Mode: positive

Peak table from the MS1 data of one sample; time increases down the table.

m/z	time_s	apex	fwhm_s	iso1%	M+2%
171.146	992	1.5e1	4	-	-
506.471	992	2.0e1	5	-	-
518.468	992	2.0e1	4	-	-
770.766	992	7.1e0	4	-	-
602.561	993	4.9e1	9	-	-
652.684	993	3.2e1	6	-	-
525.509	993	2.8e1	4	-	-
562.537	993	3.9e1	5	-	-
563.527	993	3.1e1	6	-	-
666.696	993	2.5e1	7	-	-
612.660	993	1.8e1	4	-	-
669.598	993	1.6e1	4	-	-
516.441	993	1.4e1	3	-	-
650.659	994	4.7e1	8	-	-
522.499	994	2.9e1	6	-	-
656.601	994	2.9e1	4	-	-
534.495	994	2.8e1	6	-	-
613.548	994	2.5e1	7	-	-
718.726	994	2.0e1	5	-	-
670.637	994	2.0e1	5	-	-
481.450	994	1.6e1	5	-	-
124.089	994	1.2e1	4	-	-
502.431	994	1.1e1	4	-	-
583.465	994	8.5e0	6	-	-
616.582	994	3.6e1	5	-	-
690.689	994	3.4e1	9	-	-
548.510	994	3.3e1	8	-	-
551.533	994	3.2e1	7	-	-
605.575	994	3.1e1	5	-	-
575.532	994	3.0e1	7	-	-
589.539	994	2.9e1	9	-	-
546.506	994	2.5e1	7	-	-
572.519	994	2.1e1	7	-	-
660.641	995	3.8e1	5	-	-
621.611	995	3.5e1	4	-	-
540.556	995	3.1e1	4	-	-
587.526	995	2.6e1	5	-	-
547.506	995	2.3e1	6	-	-
673.648	995	1.9e1	6	-	-
746.745	995	1.7e1	7	-	-
507.465	995	1.4e1	3	-	-
644.618	995	3.6e1	7	-	-
668.623	995	3.0e1	6	-	-
612.525	995	3.0e1	5	-	-
145.957	995	6.1e0	3	-	-
662.652	996	4.6e1	7	-	-
678.684	996	3.9e1	6	-	-
688.683	996	3.2e1	9	-	-
684.646	996	2.4e1	4	-	-
544.481	996	1.9e1	8	-	-
533.468	996	1.9e1	6	-	-
625.224	996	6.1e0	3	-	-
579.557	996	4.5e1	3	-	-
617.574	996	3.1e1	5	-	-
651.660	996	2.9e1	5	-	-
534.507	996	2.7e1	7	-	-
406.329	996	2.4e1	6	-	-
636.641	997	4.6e1	7	-	-
664.672	997	3.8e1	8	-	-
672.642	997	3.1e1	4	-	-
619.594	997	3.1e1	3	-	-
718.707	997	3.0e1	4	-	-
182.198	997	2.8e1	4	-	-
586.532	997	2.4e1	4	-	-
642.606	997	2.3e1	5	-	-
661.638	997	2.3e1	3	-	-
571.488	997	2.0e1	7	-	-
670.622	997	1.9e1	3	-	-
595.594	998	3.8e1	7	-	-
508.476	998	2.5e1	8	-	-
628.567	998	2.5e1	3	-	-
136.023	998	2.1e1	8	-	-
626.654	998	1.9e1	4	-	-
496.479	998	1.9e1	5	-	-
734.737	998	1.8e1	6	-	-
624.636	998	4.3e1	2	-	-
112.090	998	2.6e1	12	-	-
585.528	998	1.8e1	4	-	-
485.407	998	1.2e1	3	-	-
553.552	999	3.3e1	5	-	-
273.174	999	2.7e1	6	-	-
519.467	999	1.6e1	7	-	-
569.587	999	1.3e1	4	-	-
581.585	999	3.3e1	4	-	-
567.573	999	3.3e1	7	-	-
560.525	999	2.6e1	8	-	-
464.396	999	1.4e1	5	-	-
355.294	999	8.1e0	3	-	-
554.556	1000	3.8e1	7	-	-
548.520	1000	3.1e1	4	-	-
666.687	1000	2.0e1	4	-	-
516.447	1000	1.0e1	4	-	-
686.659	1000	2.8e1	4	-	-
597.624	1000	2.2e1	6	-	-
509.486	1000	1.8e1	3	-	-
215.131	1000	1.2e1	3	-	-
687.649	1000	1.2e1	5	-	-
522.507	1001	2.8e1	3	-	-
575.396	1001	1.2e1	4	-	-
600.545	1001	3.0e1	5	-	-
